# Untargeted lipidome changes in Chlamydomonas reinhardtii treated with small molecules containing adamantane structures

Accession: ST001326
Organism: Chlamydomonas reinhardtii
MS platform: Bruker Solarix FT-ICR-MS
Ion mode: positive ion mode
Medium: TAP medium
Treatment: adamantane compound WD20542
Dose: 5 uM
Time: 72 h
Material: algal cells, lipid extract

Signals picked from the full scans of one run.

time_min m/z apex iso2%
46.39 646.005 1.9e6 -
46.42 646.451 2.1e6 -
46.45 1928.310 4.2e6 -
46.45 646.430 2.4e6 -
46.46 1936.647 5.6e6 -
46.46 1945.052 2.9e6 -
46.47 1932.468 5.2e6 -
46.51 1932.431 5.1e6 -
46.52 1936.613 5.6e6 -
46.54 1945.012 2.8e6 -
46.55 1924.138 2.9e6 -
46.56 646.525 2.9e6 -
46.63 1945.088 2.7e6 -
46.72 645.921 2.0e6 -
46.76 1936.688 5.6e6 -
46.76 1932.513 5.2e6 -
46.82 1940.907 4.5e6 -
46.83 1924.212 3.0e6 -
46.84 1945.095 2.9e6 -
46.85 1945.118 2.8e6 -
46.89 646.008 1.8e6 -
46.93 1924.158 2.9e6 -
46.93 646.469 2.5e6 -
46.97 1940.850 4.6e6 -
46.97 1924.181 2.9e6 -
46.98 1932.479 5.0e6 -
47.01 1945.059 2.8e6 -
47.06 1936.655 5.6e6 -
47.06 1928.322 4.2e6 -
47.06 646.453 2.2e6 -
47.14 1945.016 2.8e6 -
47.16 646.396 2.7e6 -
47.29 1945.046 2.9e6 -
47.30 1932.447 5.1e6 -
47.31 1936.623 5.6e6 -
47.38 1940.817 4.7e6 -
47.40 646.690 1.9e6 -
47.43 1945.019 2.9e6 -
47.44 646.158 3.0e6 -
47.48 646.130 2.4e6 -
